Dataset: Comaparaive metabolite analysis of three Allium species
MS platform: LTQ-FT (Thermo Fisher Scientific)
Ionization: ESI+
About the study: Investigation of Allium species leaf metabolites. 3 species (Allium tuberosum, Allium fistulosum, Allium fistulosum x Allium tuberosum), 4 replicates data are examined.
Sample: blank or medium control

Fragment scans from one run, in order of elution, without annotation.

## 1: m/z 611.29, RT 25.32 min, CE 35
data = [(195.07, 14), (236.12, 7), (366.23, 12), (369.18, 11), (397.25, 48), (398.27, 100), (399.23, 19), (436.20, 9), (437.21, 13), (448.16, 43), (449.18, 100), (450.29, 17), (578.28, 35), (579.33, 9)]

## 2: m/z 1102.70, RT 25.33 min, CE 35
data = [(485.25, 12), (486.32, 17), (607.37, 7), (608.29, 7), (647.31, 15), (648.39, 28), (665.21, 64), (666.26, 100), (892.47, 11), (893.44, 8), (971.48, 7), (1044.53, 28), (1083.88, 8), (1084.68, 35)]

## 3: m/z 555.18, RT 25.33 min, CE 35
data = [(370.79, 38), (372.01, 100), (426.28, 19), (468.94, 15), (508.36, 18), (509.00, 17), (519.91, 18), (527.62, 16), (534.93, 18), (536.39, 28), (537.16, 18), (539.84, 32), (543.00, 33), (548.20, 19)]

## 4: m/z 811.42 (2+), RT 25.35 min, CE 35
data = [(665.79, 6), (666.54, 11), (680.09, 51), (681.00, 10), (722.69, 15), (736.58, 100), (737.48, 18), (788.17, 17), (789.09, 6), (801.58, 6), (1065.49, 8), (1164.50, 17), (1165.54, 9), (1221.53, 7)]

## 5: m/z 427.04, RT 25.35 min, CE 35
data = [(278.13, 8), (395.12, 5), (409.16, 5), (410.96, 100), (411.97, 14)]

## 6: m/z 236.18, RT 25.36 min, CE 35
data = [(86.11, 45), (87.11, 23), (151.09, 9), (166.17, 100)]

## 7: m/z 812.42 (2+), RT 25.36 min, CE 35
data = [(666.77, 10), (680.26, 16), (680.86, 26), (681.48, 14), (723.64, 12), (737.31, 100), (738.09, 28), (788.87, 18), (789.62, 10), (794.20, 9), (802.85, 11), (1066.69, 7), (1165.55, 9), (1166.57, 15)]

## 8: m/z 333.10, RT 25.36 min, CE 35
data = [(222.94, 30), (250.16, 23), (287.06, 83), (294.03, 12), (303.88, 31), (305.00, 18), (306.16, 20), (307.81, 52), (314.33, 12), (315.13, 39), (317.12, 26), (317.94, 100), (325.81, 15), (331.06, 14)]

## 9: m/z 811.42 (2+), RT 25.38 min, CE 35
data = [(666.02, 11), (680.10, 47), (680.90, 8), (722.59, 13), (736.60, 100), (737.52, 14), (788.13, 17), (793.63, 8), (801.74, 6), (1065.55, 7), (1164.50, 16), (1165.53, 10), (1221.59, 6), (1222.58, 5)]

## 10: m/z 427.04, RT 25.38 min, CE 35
data = [(278.19, 9), (381.03, 4), (394.93, 7), (408.27, 4), (409.24, 4), (410.98, 100), (412.05, 21)]

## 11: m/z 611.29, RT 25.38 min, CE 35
data = [(195.15, 14), (236.14, 7), (366.27, 10), (369.26, 12), (397.25, 48), (398.26, 98), (399.36, 16), (436.17, 7), (437.19, 13), (448.23, 52), (449.23, 100), (450.23, 20), (578.21, 34), (579.40, 8)]

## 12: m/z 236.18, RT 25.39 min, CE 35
data = [(86.06, 40), (87.18, 25), (151.13, 9), (166.08, 100)]

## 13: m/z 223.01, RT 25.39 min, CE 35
data = [(207.03, 100), (209.07, 7)]

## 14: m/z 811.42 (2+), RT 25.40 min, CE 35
data = [(666.09, 12), (679.86, 27), (680.55, 26), (722.40, 7), (723.21, 8), (736.62, 100), (737.51, 15), (787.85, 10), (788.60, 9), (801.75, 7), (1065.44, 6), (1164.58, 16), (1165.58, 11), (1221.60, 7)]

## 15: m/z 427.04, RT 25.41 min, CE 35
data = [(278.09, 6), (395.02, 6), (409.16, 4), (410.94, 100), (412.09, 25)]

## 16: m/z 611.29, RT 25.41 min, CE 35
data = [(195.07, 13), (236.09, 7), (366.24, 11), (369.16, 10), (397.21, 46), (398.22, 96), (399.21, 19), (436.25, 8), (437.21, 12), (448.21, 41), (449.20, 100), (450.20, 18), (578.21, 32), (579.24, 11)]

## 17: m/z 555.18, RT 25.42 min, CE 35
data = [(356.01, 21), (370.99, 66), (371.98, 100), (457.51, 25), (461.10, 24), (467.21, 22), (508.94, 66), (519.93, 25), (528.73, 19), (531.34, 29), (536.28, 55), (537.39, 56), (538.72, 28), (548.66, 31)]

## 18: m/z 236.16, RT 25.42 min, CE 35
data = [(86.08, 46), (87.09, 27), (151.12, 10), (166.12, 100)]

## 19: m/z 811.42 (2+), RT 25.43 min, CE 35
data = [(666.13, 12), (679.84, 26), (680.48, 28), (722.37, 8), (723.10, 6), (736.59, 100), (737.48, 17), (788.13, 19), (793.27, 9), (801.75, 5), (1065.53, 8), (1164.64, 16), (1165.58, 9), (1221.55, 7)]

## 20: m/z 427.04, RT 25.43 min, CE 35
data = [(278.24, 6), (395.05, 6), (410.94, 100), (411.98, 24)]

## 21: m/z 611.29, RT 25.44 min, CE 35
data = [(195.10, 13), (236.22, 7), (366.25, 12), (369.34, 9), (397.26, 43), (398.29, 100), (399.24, 20), (436.21, 7), (437.18, 13), (448.25, 44), (449.24, 93), (450.23, 17), (578.21, 36), (579.27, 7)]

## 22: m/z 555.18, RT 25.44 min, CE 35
data = [(371.01, 66), (371.89, 100), (457.98, 30), (461.36, 34), (481.83, 43), (508.81, 30), (511.61, 31), (513.79, 35), (519.86, 35), (531.37, 30), (536.99, 85), (538.82, 29), (543.36, 35), (548.58, 61)]

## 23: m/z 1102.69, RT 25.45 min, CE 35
data = [(485.34, 18), (486.41, 16), (487.33, 7), (608.31, 9), (647.42, 26), (648.44, 26), (665.29, 75), (666.34, 100), (892.51, 16), (893.41, 7), (989.51, 9), (1044.58, 21), (1083.76, 11), (1084.60, 35)]

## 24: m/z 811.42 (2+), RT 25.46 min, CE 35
data = [(666.14, 12), (679.80, 23), (680.59, 29), (722.69, 13), (736.57, 100), (737.43, 15), (788.12, 17), (789.09, 5), (793.20, 9), (801.65, 7), (1065.47, 8), (1164.53, 17), (1165.54, 10), (1221.58, 6)]

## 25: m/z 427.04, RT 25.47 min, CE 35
data = [(278.06, 7), (395.05, 8), (409.21, 5), (410.26, 8), (410.98, 100), (411.96, 14)]

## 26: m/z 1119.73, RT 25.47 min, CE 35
data = [(532.28, 42), (1045.40, 100)]

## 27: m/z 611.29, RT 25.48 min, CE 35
data = [(195.17, 14), (196.18, 8), (366.25, 13), (368.35, 8), (369.26, 9), (397.27, 50), (398.25, 99), (399.26, 18), (437.23, 12), (448.23, 42), (449.22, 100), (450.20, 22), (578.28, 29), (579.38, 9)]

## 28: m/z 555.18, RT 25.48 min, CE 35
data = [(356.19, 23), (370.62, 16), (371.80, 100), (508.89, 38), (513.74, 18), (518.48, 14), (522.26, 14), (528.06, 14), (534.79, 20), (536.50, 49), (537.28, 21), (538.27, 28), (539.98, 24), (548.62, 41)]

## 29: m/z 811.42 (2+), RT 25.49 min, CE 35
data = [(666.09, 13), (680.06, 51), (681.00, 9), (722.68, 12), (728.07, 5), (736.63, 100), (737.51, 14), (788.12, 19), (793.20, 9), (801.74, 5), (1065.49, 8), (1164.56, 15), (1165.55, 8), (1221.52, 6)]

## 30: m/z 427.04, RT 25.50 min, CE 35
data = [(278.05, 7), (394.91, 5), (409.20, 7), (410.97, 100), (412.04, 23)]

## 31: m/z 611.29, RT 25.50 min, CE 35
data = [(195.07, 11), (365.34, 8), (366.20, 11), (369.26, 9), (397.22, 41), (398.24, 92), (399.33, 20), (436.21, 6), (437.15, 12), (448.20, 42), (449.21, 100), (450.27, 23), (578.20, 32), (579.31, 9)]

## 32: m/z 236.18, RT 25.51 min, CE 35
data = [(86.09, 50), (87.09, 23), (151.09, 8), (166.09, 100)]

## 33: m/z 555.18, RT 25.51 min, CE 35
data = [(356.06, 39), (371.07, 79), (371.96, 93), (466.98, 32), (481.38, 24), (519.11, 25), (519.84, 37), (529.03, 25), (536.33, 42), (537.16, 100), (539.28, 43), (540.11, 35), (542.73, 82), (548.64, 62)]

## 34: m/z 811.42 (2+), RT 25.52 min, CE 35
data = [(666.14, 14), (680.12, 49), (681.06, 8), (722.41, 7), (723.10, 9), (736.57, 100), (737.42, 15), (788.16, 20), (793.26, 8), (801.80, 5), (1065.48, 7), (1164.59, 17), (1165.62, 10), (1221.49, 8)]

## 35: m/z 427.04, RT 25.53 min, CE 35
data = [(278.17, 9), (409.07, 4), (410.96, 100), (412.01, 24)]

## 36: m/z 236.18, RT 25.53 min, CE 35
data = [(86.06, 43), (87.07, 24), (151.05, 9), (166.16, 100)]

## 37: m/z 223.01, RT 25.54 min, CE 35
data = [(207.04, 100), (209.06, 7)]

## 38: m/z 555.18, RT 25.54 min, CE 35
data = [(356.11, 56), (371.00, 71), (372.06, 74), (426.17, 31), (458.02, 32), (461.42, 41), (490.55, 34), (511.69, 48), (520.00, 31), (526.68, 31), (536.16, 52), (536.99, 61), (539.91, 90), (542.96, 100)]

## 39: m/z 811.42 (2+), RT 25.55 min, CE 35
data = [(665.87, 6), (680.13, 49), (681.17, 11), (722.31, 6), (723.07, 9), (736.64, 100), (737.63, 14), (788.08, 15), (793.17, 7), (801.79, 7), (1065.51, 8), (1164.51, 14), (1165.51, 10), (1221.57, 7)]

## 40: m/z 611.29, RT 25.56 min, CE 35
data = [(195.06, 13), (196.19, 7), (366.21, 14), (369.25, 10), (397.25, 42), (398.22, 100), (399.31, 17), (436.29, 8), (437.18, 12), (448.20, 42), (449.24, 100), (450.24, 19), (578.27, 30), (579.27, 10)]

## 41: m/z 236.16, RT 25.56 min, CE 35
data = [(86.11, 52), (87.08, 26), (151.09, 9), (166.09, 100)]

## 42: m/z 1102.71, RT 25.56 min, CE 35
data = [(391.25, 6), (485.30, 17), (486.26, 18), (607.17, 8), (608.37, 7), (647.34, 17), (648.31, 25), (665.32, 82), (666.37, 100), (892.81, 16), (989.61, 11), (1043.58, 7), (1044.52, 29), (1084.58, 46)]

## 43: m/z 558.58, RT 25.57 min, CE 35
data = [(456.36, 9), (461.87, 9), (462.53, 64), (465.65, 13), (471.68, 100), (497.02, 8), (497.88, 9), (503.39, 19), (509.17, 7), (537.53, 4), (543.79, 11), (546.22, 5), (546.87, 21)]

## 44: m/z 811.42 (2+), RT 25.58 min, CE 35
data = [(666.06, 13), (679.85, 29), (680.54, 23), (722.67, 12), (736.62, 100), (737.56, 16), (788.11, 18), (788.94, 5), (793.65, 7), (801.67, 6), (1065.47, 8), (1164.53, 15), (1165.53, 12), (1221.61, 6)]

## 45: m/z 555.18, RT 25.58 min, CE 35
data = [(356.04, 25), (370.95, 34), (371.98, 100), (457.48, 19), (472.76, 16), (505.57, 16), (519.83, 25), (529.30, 23), (536.42, 31), (537.31, 30), (538.25, 16), (539.80, 34), (542.60, 39), (548.57, 24)]

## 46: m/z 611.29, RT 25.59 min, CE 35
data = [(195.13, 12), (196.19, 7), (366.26, 10), (369.25, 9), (397.23, 41), (398.26, 99), (399.24, 13), (436.21, 7), (437.18, 13), (448.19, 35), (449.23, 100), (450.24, 19), (578.19, 32), (579.22, 7)]

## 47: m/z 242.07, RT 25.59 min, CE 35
data = [(171.25, 56), (193.83, 46), (196.02, 39), (197.67, 43), (201.03, 79), (205.24, 26), (206.21, 53), (214.06, 41), (220.15, 54), (223.31, 54), (224.19, 100), (225.87, 29), (232.55, 41), (242.15, 35)]

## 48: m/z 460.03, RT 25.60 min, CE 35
data = [(413.01, 6), (427.01, 8), (429.01, 23), (441.91, 100), (443.96, 14)]

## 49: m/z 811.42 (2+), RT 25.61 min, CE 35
data = [(665.78, 7), (666.56, 9), (680.06, 47), (681.08, 10), (722.64, 12), (736.60, 100), (737.54, 18), (788.13, 20), (793.23, 6), (801.95, 6), (1065.49, 7), (1164.56, 16), (1165.52, 11), (1221.54, 6)]

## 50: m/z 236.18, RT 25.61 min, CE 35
data = [(86.11, 46), (87.11, 27), (151.12, 8), (166.16, 100)]

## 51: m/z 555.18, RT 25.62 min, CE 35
data = [(370.90, 72), (371.96, 100), (426.64, 26), (457.85, 35), (461.73, 22), (467.24, 32), (499.04, 28), (508.95, 23), (519.80, 34), (536.23, 43), (537.24, 64), (539.16, 22), (540.08, 30), (548.45, 77)]

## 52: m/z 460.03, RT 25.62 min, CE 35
data = [(413.06, 5), (426.93, 10), (428.93, 22), (441.93, 100), (443.92, 14)]

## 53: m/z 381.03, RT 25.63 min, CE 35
data = [(312.04, 43), (312.97, 100)]

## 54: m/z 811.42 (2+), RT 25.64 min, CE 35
data = [(665.81, 9), (666.41, 15), (679.85, 57), (680.55, 51), (722.63, 22), (736.38, 100), (737.09, 100), (788.10, 27), (793.54, 12), (801.66, 9), (1065.47, 13), (1164.56, 31), (1165.52, 19), (1221.57, 10)]

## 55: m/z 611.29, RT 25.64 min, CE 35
data = [(195.10, 15), (196.12, 8), (366.24, 10), (369.28, 9), (397.25, 42), (398.28, 98), (399.25, 16), (436.31, 9), (437.17, 12), (448.21, 47), (449.22, 100), (450.24, 22), (578.24, 32), (579.35, 8)]

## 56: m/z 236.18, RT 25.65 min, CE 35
data = [(86.11, 50), (87.09, 25), (151.12, 7), (166.10, 100)]

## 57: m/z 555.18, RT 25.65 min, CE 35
data = [(370.88, 65), (371.99, 100), (457.97, 21), (468.52, 34), (506.13, 23), (508.93, 65), (513.01, 27), (519.79, 51), (526.07, 19), (528.57, 29), (534.06, 37), (536.38, 29), (537.37, 43), (539.41, 40)]

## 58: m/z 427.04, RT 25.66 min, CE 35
data = [(278.18, 8), (394.97, 6), (409.20, 4), (411.01, 100), (412.06, 19)]

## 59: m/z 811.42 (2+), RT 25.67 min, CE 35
data = [(665.75, 6), (666.51, 7), (680.11, 45), (681.01, 10), (722.59, 11), (736.58, 100), (737.50, 18), (788.15, 19), (793.11, 7), (802.06, 6), (1065.48, 6), (1164.53, 14), (1165.51, 12), (1221.60, 6)]

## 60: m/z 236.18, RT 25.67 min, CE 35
data = [(86.12, 45), (87.13, 26), (151.04, 7), (166.08, 100)]
